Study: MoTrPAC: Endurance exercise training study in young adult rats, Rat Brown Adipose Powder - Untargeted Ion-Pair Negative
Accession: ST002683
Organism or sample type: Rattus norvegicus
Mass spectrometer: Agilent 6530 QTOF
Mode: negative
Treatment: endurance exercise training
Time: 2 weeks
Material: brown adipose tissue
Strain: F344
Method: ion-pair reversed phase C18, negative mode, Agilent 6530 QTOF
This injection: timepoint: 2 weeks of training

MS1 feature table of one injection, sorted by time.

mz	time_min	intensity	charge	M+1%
1025.210	15.53	4.5e3	1	36
640.347	15.53	3.2e3	1	28
576.364	15.53	2.1e3	-	-
241.217	15.55	7.6e3	-	-
766.302	15.55	6.2e3	1	38
763.326	15.55	4.7e3	-	-
518.287	15.55	2.7e3	-	-
595.363	15.55	2.2e3	-	-
521.261	15.56	9.3e3	1	29
1058.593	15.56	4.2e3	1	62
483.300	15.56	3.1e3	-	-
1078.656	15.56	3.1e3	-	-
1143.570	15.56	2.7e3	-	-
499.279	15.56	2.6e3	1	45
529.434	15.56	2.3e3	-	-
1109.185	15.58	9.1e3	-	-
606.239	15.58	5.7e3	1	30
1194.163	15.58	5.7e3	1	32
691.216	15.58	5.7e3	1	17
926.542	15.58	3.4e3	-	-
743.446	15.58	2.7e3	-	-
527.326	15.58	2.7e3	-	-
538.351	15.60	1.0e4	1	28
470.214	15.60	6.8e3	-	-
798.564	15.60	5.3e3	1	56
485.145	15.60	4.6e3	-	-
782.569	15.60	3.7e3	-	-
504.309	15.60	3.4e3	-	-
487.141	15.60	3.0e3	-	-
776.193	15.60	2.9e3	-	-
714.432	15.60	2.4e3	-	-
609.351	15.61	6.5e3	1	39
130.944	15.61	6.2e3	-	-
737.487	15.61	5.8e3	1	44
467.238	15.61	4.1e3	-	-
796.258	15.61	3.2e3	-	-
626.305	15.61	2.9e3	-	-
358.297	15.61	2.8e3	-	-
711.282	15.61	2.8e3	-	-
861.171	15.61	2.7e3	-	-
881.235	15.61	2.6e3	-	-
708.395	15.61	2.6e3	-	-
626.330	15.61	2.4e3	-	-
551.273	15.61	2.4e3	-	-
558.263	15.61	2.1e3	-	-
1056.369	15.61	2.0e3	-	-
466.295	15.63	8.7e3	1	38
631.259	15.63	6.8e3	-	-
716.237	15.63	6.1e3	-	-
594.343	15.63	5.2e3	-	-
801.216	15.63	4.0e3	-	-
886.192	15.63	2.9e3	-	-
546.283	15.63	2.7e3	-	-
606.377	15.63	2.7e3	1	36
520.313	15.63	2.6e3	-	-
1056.146	15.63	2.6e3	-	-
971.170	15.63	2.6e3	-	-
505.375	15.63	2.3e3	-	-
1141.125	15.63	2.0e3	-	-
741.291	15.65	5.1e3	1	27
544.283	15.65	4.7e3	-	-
475.246	15.65	4.0e3	-	-
650.367	15.65	2.7e3	-	-
826.270	15.66	8.3e3	1	26
656.314	15.66	7.9e3	1	30
547.278	15.66	6.4e3	1	37
911.246	15.66	6.1e3	1	31
632.257	15.66	5.9e3	1	26
717.234	15.66	5.4e3	1	28
996.223	15.66	4.1e3	1	39
1081.202	15.66	3.9e3	1	38
802.211	15.66	3.8e3	-	-
887.189	15.66	3.2e3	1	30
1057.144	15.66	2.8e3	-	-
972.166	15.66	2.7e3	-	-
241.217	15.68	9.7e3	1	25
788.581	15.68	7.3e3	1	55
663.457	15.68	6.0e3	1	51
666.431	15.68	5.5e3	1	49
883.676	15.68	4.1e3	-	-
774.562	15.68	3.3e3	1	54
1166.179	15.68	2.6e3	1	54
566.102	15.68	2.4e3	-	-
384.236	15.68	2.3e3	-	-
299.259	15.70	1.1e4	-	-
446.214	15.70	9.9e3	1	30
461.144	15.70	8.6e3	1	19
443.239	15.70	8.1e3	1	23
449.188	15.70	7.7e3	-	-
609.527	15.70	4.3e3	1	36
680.296	15.70	4.1e3	-	-
567.343	15.70	3.4e3	-	-
528.215	15.70	3.0e3	-	-
481.124	15.70	2.9e3	-	-
458.169	15.70	2.9e3	-	-
765.274	15.70	2.4e3	-	-
495.140	15.70	2.3e3	-	-
678.392	15.70	2.2e3	-	-
564.365	15.70	2.1e3	-	-
947.864	15.70	2.1e3	1	54
1081.719	15.71	8.0e3	1	13
231.944	15.71	5.2e3	-	-
1038.017	15.71	3.1e3	-	-
953.041	15.71	2.7e3	-	-
868.065	15.71	2.6e3	1	35
996.742	15.73	1.0e4	1	9
401.899	15.73	1.0e4	-	-
911.764	15.73	9.6e3	1	11
1166.697	15.73	6.6e3	-	-
626.350	15.73	3.6e3	1	33
416.285	15.73	3.4e3	-	-
613.338	15.73	2.8e3	-	-
651.079	15.73	2.8e3	-	-
490.304	15.73	2.5e3	-	-
550.333	15.73	2.5e3	-	-
1122.997	15.73	2.3e3	-	-
665.094	15.73	2.2e3	-	-
580.117	15.73	2.1e3	-	-
411.252	15.76	1.0e4	1	22
543.342	15.76	8.6e3	-	-
565.289	15.76	4.7e3	1	33
384.312	15.76	4.5e3	1	32
650.266	15.76	4.3e3	-	-
735.243	15.76	2.8e3	1	36
597.355	15.76	2.3e3	-	-
577.310	15.76	2.0e3	-	-
852.613	15.78	4.7e3	-	-
540.367	15.78	3.7e3	1	45
450.300	15.78	3.3e3	1	22
706.314	15.78	2.6e3	1	38
409.267	15.78	2.5e3	-	-
1095.218	15.80	9.9e3	1	38
1180.195	15.80	8.2e3	1	35
1108.714	15.80	6.6e3	1	66
667.356	15.80	6.4e3	1	27
1193.692	15.80	4.5e3	1	65
132.924	15.80	2.5e3	-	-
805.439	15.80	2.2e3	-	-
664.383	15.81	4.9e3	-	-
267.233	15.83	9.6e3	1	17
415.308	15.83	5.9e3	-	-
472.244	15.83	2.9e3	-	-
974.385	15.85	5.8e3	1	55
494.300	15.85	5.3e3	-	-
613.340	15.85	2.9e3	1	58
1144.340	15.85	2.5e3	1	44
569.360	15.86	4.1e3	-	-
1059.363	15.86	3.6e3	1	54
610.373	15.88	7.8e3	1	59
316.921	15.88	5.7e3	-	-
596.357	15.88	4.3e3	-	-
701.401	15.88	2.8e3	1	48
695.350	15.88	2.5e3	1	58
712.441	15.90	3.1e3	1	43
736.057	15.90	2.1e3	-	-
250.145	15.91	4.1e3	-	-
800.394	15.91	2.7e3	1	40
978.418	15.91	2.5e3	1	51
755.448	15.91	2.2e3	1	39
680.418	15.91	2.0e3	-	-
829.264	15.93	8.9e3	1	34
744.287	15.93	8.8e3	1	35
1054.350	15.93	7.6e3	1	53
914.241	15.93	5.5e3	-	-
999.219	15.93	4.2e3	1	49
489.356	15.93	3.9e3	1	49
1084.198	15.93	3.7e3	-	-
1169.174	15.93	3.5e3	-	-
1161.309	15.93	2.6e3	-	-
205.083	15.93	2.2e3	-	-
1085.277	15.93	2.0e3	-	-
990.175	15.95	8.5e3	-	-
486.380	15.95	6.5e3	1	35
1075.152	15.95	5.8e3	-	-
1160.130	15.95	5.2e3	-	-
390.227	15.95	5.1e3	-	-
387.251	15.95	4.9e3	1	23
571.354	15.95	3.7e3	-	-
426.358	15.95	2.3e3	-	-
979.714	15.95	2.3e3	-	-
970.670	15.96	7.4e3	1	44
1068.586	15.96	4.4e3	-	-
495.302	15.96	2.5e3	-	-
1097.695	15.96	2.2e3	1	62
161.093	15.96	2.2e3	-	-
1173.628	15.98	7.4e3	1	74
543.306	15.98	7.0e3	-	-
1075.713	15.98	5.0e3	1	65
500.264	15.98	4.4e3	-	-
647.290	15.98	4.2e3	1	26
644.318	15.98	4.0e3	-	-
828.613	15.98	3.7e3	1	53
437.267	16.00	5.5e3	1	24
835.548	16.00	4.5e3	1	49
415.308	16.00	3.6e3	-	-
441.250	16.00	2.4e3	-	-
558.333	16.01	5.6e3	1	22
746.384	16.01	4.1e3	1	36
1187.742	16.01	3.8e3	1	65
610.406	16.01	2.9e3	-	-
848.548	16.01	2.7e3	-	-
1190.719	16.03	7.4e3	1	61
749.358	16.03	4.9e3	1	28
523.327	16.03	2.2e3	1	44
355.265	16.05	7.5e3	1	23
752.333	16.05	4.4e3	1	42
143.992	16.05	4.3e3	-	-
834.532	16.06	3.8e3	-	-
863.575	16.08	9.4e3	1	51
506.325	16.08	9.2e3	1	28
948.555	16.08	2.3e3	1	52
1056.818	16.08	2.2e3	1	74
945.578	16.08	2.1e3	1	64
422.214	16.10	9.9e3	1	25
419.241	16.10	7.4e3	1	27
437.145	16.10	6.4e3	-	-
615.459	16.10	6.1e3	1	33
425.188	16.10	4.0e3	-	-
618.433	16.10	3.0e3	1	46
811.677	16.10	2.7e3	-	-
439.141	16.10	2.6e3	-	-
434.170	16.10	2.2e3	-	-
608.394	16.11	5.9e3	1	36
494.299	16.11	3.9e3	-	-
549.344	16.11	3.2e3	1	58
612.362	16.13	5.1e3	-	-
696.348	16.13	2.2e3	-	-
1051.517	16.16	2.3e3	1	59
528.474	16.16	2.2e3	-	-
1096.220	16.18	4.7e3	-	-
537.489	16.18	3.2e3	-	-
559.470	16.18	2.6e3	1	40
538.491	16.18	2.2e3	-	-
669.458	16.20	2.8e3	-	-
413.267	16.21	7.8e3	1	26
445.255	16.21	6.9e3	1	38
451.204	16.21	5.9e3	-	-
854.628	16.21	4.4e3	1	82
670.463	16.21	4.1e3	1	45
667.490	16.21	3.6e3	1	47
889.588	16.21	2.7e3	1	49
886.611	16.21	2.5e3	-	-
732.453	16.21	2.2e3	1	35
533.207	16.21	2.1e3	-	-
448.229	16.23	1.0e4	1	24
463.160	16.23	8.1e3	1	20
611.543	16.23	3.6e3	1	47
889.722	16.23	2.3e3	1	57
494.310	16.25	4.5e3	1	40
530.232	16.25	2.4e3	-	-
460.186	16.25	2.2e3	-	-
771.480	16.26	3.1e3	1	33
1109.233	16.26	2.1e3	-	-
596.394	16.28	7.8e3	1	35
854.300	16.28	3.7e3	1	42
684.346	16.28	3.6e3	-	-
769.323	16.28	2.1e3	1	53
549.292	16.31	7.5e3	1	30
634.270	16.31	5.9e3	1	29
719.248	16.31	5.2e3	-	-
578.351	16.31	4.8e3	1	33
804.226	16.31	4.3e3	1	28
889.204	16.31	3.3e3	1	26
974.181	16.31	3.3e3	-	-
1059.157	16.31	2.4e3	-	-
373.297	16.35	2.6e3	-	-
569.357	16.36	4.6e3	1	33
418.299	16.36	2.1e3	-	-
566.380	16.38	2.1e3	-	-
391.291	16.40	3.6e3	1	33
708.327	16.41	4.2e3	1	36
492.320	16.41	3.9e3	-	-
604.365	16.43	4.0e3	-	-
443.248	16.43	3.7e3	1	35
444.316	16.43	2.6e3	-	-
389.267	16.45	4.5e3	-	-
854.301	16.45	3.5e3	-	-
939.277	16.45	3.2e3	-	-
597.396	16.45	3.1e3	-	-
506.244	16.45	2.9e3	-	-
769.322	16.45	2.4e3	1	49
1024.255	16.45	2.3e3	1	35
684.346	16.46	4.6e3	1	34
386.328	16.46	4.0e3	1	32
392.243	16.46	3.9e3	1	28
468.287	16.46	2.2e3	-	-
467.287	16.48	3.6e3	-	-
913.580	16.48	2.2e3	1	45
867.537	16.50	2.2e3	-	-
848.562	16.51	3.1e3	-	-
354.227	16.55	3.1e3	-	-
351.252	16.55	3.0e3	-	-
357.280	16.55	2.6e3	-	-
417.323	16.55	2.4e3	-	-
821.034	16.55	2.2e3	-	-
852.543	16.58	4.1e3	-	-
980.434	16.58	2.2e3	1	60
1038.019	16.60	3.4e3	-	-
571.373	16.61	5.2e3	-	-
748.487	16.61	3.3e3	1	42
772.514	16.61	2.1e3	1	66
493.327	16.61	2.0e3	-	-
459.330	16.63	4.1e3	-	-
568.395	16.65	2.1e3	1	36
295.264	16.66	7.2e3	1	25
572.313	16.66	3.2e3	1	49
481.305	16.66	2.1e3	-	-
651.079	16.68	2.9e3	-	-
545.283	16.73	2.2e3	-	-
417.322	16.76	1.0e4	1	33
544.281	16.79	5.6e3	-	-
415.325	16.79	3.1e3	-	-
333.280	16.83	6.1e3	1	33
806.292	16.84	7.8e3	1	35
721.314	16.84	7.8e3	1	40
891.269	16.84	5.0e3	1	40
976.248	16.84	4.0e3	1	45
1061.225	16.84	3.3e3	1	38
847.568	16.86	4.1e3	-	-
1146.200	16.86	3.4e3	1	33
580.381	16.86	3.3e3	1	33
633.363	16.86	2.2e3	-	-
369.301	16.89	3.2e3	-	-
613.384	16.93	9.0e3	-	-
610.408	16.93	4.1e3	1	42
729.595	16.93	2.7e3	-	-
698.362	16.93	2.2e3	-	-
577.374	16.94	9.2e3	1	32
484.278	16.94	3.7e3	1	37
662.352	16.94	3.2e3	-	-
812.596	17.01	2.1e3	-	-
945.488	17.04	6.5e3	1	61
453.220	17.04	5.8e3	-	-
463.290	17.04	2.8e3	1	45
359.296	17.04	2.5e3	-	-
671.521	17.06	8.0e3	1	45
613.560	17.06	5.1e3	1	58
1030.464	17.06	3.7e3	-	-
895.772	17.06	3.7e3	1	59
983.817	17.06	2.8e3	1	79
1115.443	17.06	2.5e3	1	54
529.274	17.06	2.0e3	-	-
447.270	17.08	8.9e3	1	31
674.497	17.08	4.2e3	1	49
1029.874	17.08	4.1e3	1	82
532.248	17.08	2.5e3	-	-
465.176	17.09	6.6e3	1	30
1011.859	17.09	3.4e3	1	83
535.222	17.09	2.4e3	-	-
626.547	17.11	2.4e3	1	57
572.313	17.13	4.2e3	1	49
615.534	17.14	3.5e3	1	36
593.551	17.14	2.8e3	1	55
977.912	17.18	8.8e3	1	64
476.261	17.18	2.4e3	-	-
668.404	17.19	3.1e3	1	42
605.407	17.19	2.4e3	-	-
383.317	17.23	2.6e3	-	-
945.488	17.28	9.2e3	1	54
409.311	17.28	8.8e3	1	32
1115.445	17.28	2.6e3	1	66
1030.465	17.29	4.3e3	1	49
684.397	17.31	6.7e3	1	47
373.311	17.31	3.9e3	-	-
446.331	17.31	3.6e3	1	40
706.378	17.31	2.3e3	-	-
621.401	17.33	4.5e3	1	46
477.308	17.33	2.6e3	-	-
472.346	17.38	7.7e3	1	39
706.559	17.38	3.1e3	-	-
